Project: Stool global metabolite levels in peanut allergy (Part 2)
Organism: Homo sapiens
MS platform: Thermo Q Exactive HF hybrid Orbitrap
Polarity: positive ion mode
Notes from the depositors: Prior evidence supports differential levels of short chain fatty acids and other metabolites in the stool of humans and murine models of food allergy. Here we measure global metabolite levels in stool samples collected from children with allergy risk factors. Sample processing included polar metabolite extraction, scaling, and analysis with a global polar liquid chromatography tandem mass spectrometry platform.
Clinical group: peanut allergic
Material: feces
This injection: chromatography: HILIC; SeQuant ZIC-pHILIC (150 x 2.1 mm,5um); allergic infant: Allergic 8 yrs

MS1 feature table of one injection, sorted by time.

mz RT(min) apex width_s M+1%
244.202 11.35 6.7e5 22 10
291.154 11.39 7.4e5 16 12
190.071 11.41 7.8e7 15 8
212.053 11.41 8.0e6 13 3
172.061 11.41 4.3e6 13 3
291.156 11.41 7.4e5 16 12
120.066 11.45 7.1e6 16 2
206.102 11.45 5.9e6 14 4
266.122 11.47 6.1e5 29 10
147.077 11.50 1.8e7 15 3
236.184 11.50 5.9e5 60 8
189.124 11.52 5.4e7 16 8
226.071 11.52 4.1e6 11 5
148.097 11.52 2.8e6 12 3
146.093 11.52 2.4e6 12 2
123.041 11.52 6.9e5 30 -
144.982 11.52 5.7e5 28 -
225.123 11.56 1.6e7 14 5
132.102 11.58 5.9e5 28 -
190.119 11.61 2.4e6 13 4
90.092 11.63 7.1e5 14 -
148.093 11.63 6.5e5 6 10
175.071 11.66 1.3e7 13 3
202.071 11.66 8.5e5 20 10
161.092 11.68 3.4e6 12 4
132.077 11.68 1.9e6 10 -
175.108 11.71 2.0e7 13 3
276.119 11.71 1.9e6 12 8
149.058 11.71 5.9e5 15 -
148.060 11.74 2.6e8 15 6
130.050 11.74 2.0e7 15 2
84.045 11.74 7.8e6 15 3
102.055 11.74 5.5e6 12 -
154.074 11.74 4.7e6 12 -
113.000 11.74 6.4e5 12 -
90.056 11.76 2.5e7 13 2
203.114 11.76 1.2e6 16 4
134.081 11.78 5.8e6 13 3
176.103 11.78 1.5e6 13 5
148.093 11.78 1.2e6 10 -
118.063 11.83 8.8e5 6 -
158.045 11.83 8.0e5 14 -
176.055 11.86 1.6e7 14 3
104.071 11.88 6.0e7 17 3
87.045 11.88 5.8e6 14 2
434.188 11.88 2.8e6 21 16
190.119 11.88 6.0e5 7 14
86.061 11.90 5.0e6 14 2
118.087 11.93 2.8e8 16 6
100.076 11.93 2.0e7 16 2
188.056 11.93 8.1e5 11 9
101.060 11.95 2.8e7 16 3
162.076 11.95 6.4e5 17 5
118.063 11.97 1.5e6 9 6
118.110 11.97 8.3e5 12 10
320.144 11.97 6.1e5 16 13
134.045 12.01 1.1e7 14 2
148.097 12.01 1.3e6 18 7
118.110 12.01 1.3e6 5 -
266.122 12.03 7.3e5 9 13
76.040 12.08 4.1e6 15 1
255.134 12.10 2.3e7 15 5
266.124 12.10 1.3e6 19 7
230.186 12.12 2.6e7 20 7
106.050 12.17 8.8e6 15 2
110.057 12.17 1.9e6 11 -
291.119 12.19 1.7e6 11 7
219.098 12.22 1.6e6 12 3
206.103 12.22 9.0e5 13 5
164.092 12.24 2.3e6 14 3
176.103 12.30 8.5e7 16 7
159.077 12.30 1.4e7 15 4
113.071 12.30 9.5e5 12 -
198.085 12.32 8.0e6 16 3
197.056 12.34 2.1e6 10 4
246.156 12.45 1.3e6 10 5
148.072 12.54 7.6e5 13 -
185.056 12.56 3.9e6 19 -
190.011 12.56 2.7e6 20 3
168.029 12.60 8.3e7 23 8
163.050 12.60 9.3e5 17 6
218.150 12.62 2.5e6 14 3
134.081 12.66 1.0e7 15 2
315.155 12.68 1.3e7 15 6
116.071 12.68 7.1e5 15 -
234.044 12.77 1.3e6 12 4
173.165 12.77 7.6e5 21 6
180.087 12.86 6.0e5 14 -
408.166 12.94 5.0e6 16 9
146.154 13.03 1.4e6 20 4
351.176 13.06 1.8e6 15 5
329.171 13.12 4.5e6 14 5
189.160 13.23 6.0e5 19 5
144.102 13.40 7.6e6 41 5
391.171 13.65 2.9e6 13 6
301.151 13.71 1.5e6 13 5
202.131 13.76 7.4e5 15 14
319.161 13.78 9.9e5 13 6
246.181 13.84 2.7e7 28 12
159.149 13.84 1.1e7 25 7
118.087 14.08 2.3e7 22 5
132.139 14.12 1.3e6 21 3
171.113 14.38 6.0e5 62 -
234.077 14.49 1.6e6 57 2
128.954 14.49 6.5e5 46 -
226.155 14.57 1.1e6 21 4
279.155 14.72 1.1e6 23 -
213.099 14.96 5.9e5 33 -
145.134 15.04 2.2e7 27 8
337.172 15.04 2.4e6 9 4
76.076 15.23 2.5e6 33 3
234.077 15.32 1.7e6 37 2
100.076 15.53 1.1e6 30 3
92.071 15.53 7.7e5 31 -
117.103 15.56 1.8e6 24 2
106.087 15.60 3.7e6 31 2
132.102 15.67 8.6e5 62 3
104.107 15.71 2.2e7 23 5
131.118 15.71 1.4e7 25 5
114.092 15.77 3.0e6 45 -
74.097 15.82 4.3e6 28 4
147.113 15.82 1.7e6 24 2
138.091 15.86 2.6e6 45 4
90.092 16.01 2.5e6 36 -
238.155 16.01 9.3e5 18 5
137.610 16.01 6.0e5 18 -
130.602 16.07 7.5e5 19 -
175.144 16.14 7.2e6 21 6
253.155 16.14 1.2e6 18 5
107.050 16.16 5.9e5 35 -
144.982 16.26 9.1e5 400 -
265.112 16.37 1.8e6 35 4
104.071 16.37 7.8e5 100 -
134.118 16.39 7.2e5 22 2
203.150 16.43 2.9e6 23 2
122.081 16.48 7.1e6 44 -
128.954 16.48 1.4e6 219 -
223.144 16.56 1.3e6 18 5
205.155 16.72 4.2e6 21 -
298.187 16.92 1.4e6 16 4
88.076 16.94 1.1e6 38 2
157.626 16.99 2.0e6 21 12
151.626 17.01 7.3e6 22 21
215.655 17.01 1.2e6 17 1
213.123 17.11 2.1e6 27 4
209.129 17.24 7.2e5 18 6
189.160 17.26 6.8e6 20 6
118.087 17.26 6.6e6 33 3
239.139 17.28 1.2e7 24 11
204.135 17.47 9.6e5 27 -
133.097 17.54 2.6e7 25 5
116.071 17.54 7.5e6 25 3
115.087 17.54 1.9e6 25 -
155.079 17.54 6.3e5 20 3
185.140 17.60 3.9e6 28 4
246.181 18.05 6.1e6 26 6
90.092 18.09 6.3e5 45 -
161.129 18.16 6.5e6 26 5
319.161 18.18 3.0e6 28 3
189.135 18.35 6.8e5 24 -
252.134 18.37 1.4e6 17 3
303.155 18.63 3.5e6 21 4
292.150 18.63 6.6e5 32 -
112.087 18.82 4.0e6 43 -
72.082 18.90 1.5e7 36 5
86.097 18.94 1.4e6 36 2
255.097 19.07 7.4e5 41 -
191.077 19.20 6.8e5 36 6
169.095 19.24 4.7e6 27 3
147.113 19.26 1.2e8 26 7
130.086 19.26 1.9e7 25 4
191.103 19.26 2.7e6 22 3
148.110 19.28 6.5e5 23 8
358.199 19.28 6.0e5 30 -
155.127 19.30 2.5e6 22 -
255.098 19.30 6.5e5 22 11
147.081 19.32 6.0e5 19 -
132.113 19.34 1.2e7 28 3
84.081 19.34 5.5e6 32 -
115.087 19.34 2.0e6 26 3
319.150 19.49 1.7e6 17 6
146.118 19.59 7.6e5 24 -
128.071 19.70 6.9e5 41 -
99.092 19.72 6.1e5 36 -
102.092 19.76 7.9e5 36 -
100.113 20.25 2.9e6 64 -
175.119 20.36 2.5e7 33 6
185.127 20.38 1.6e7 32 0
164.067 20.51 2.5e6 889 2
123.041 20.53 2.5e6 729 1
139.018 23.69 2.1e6 832 -
188.176 23.73 3.1e6 322 5
128.954 26.25 6.2e6 82 0
168.946 26.25 1.5e6 87 -
123.041 26.89 1.9e6 127 -
144.928 27.22 1.1e6 16 -
84.912 27.29 1.7e6 28 -
86.909 27.29 7.1e5 27 -
78.956 27.42 1.6e6 58 -
160.901 27.56 6.4e6 42 -
94.930 27.63 4.4e7 32 -
96.928 27.63 7.2e6 30 -
138.920 27.63 4.9e6 29 -
338.832 27.63 4.0e6 19 1
79.990 27.63 3.5e6 29 2
276.832 27.63 3.3e6 19 1
238.876 27.63 1.1e6 20 1
438.787 27.63 6.5e5 19 5
176.875 27.65 4.6e7 25 1
232.842 27.65 2.5e6 19 1
314.787 27.67 6.8e5 19 -
376.787 27.69 8.6e5 19 -
216.868 27.71 7.4e5 31 -
162.900 27.73 5.8e5 42 -
250.051 27.75 2.6e6 55 3
144.928 28.32 9.9e5 34 -
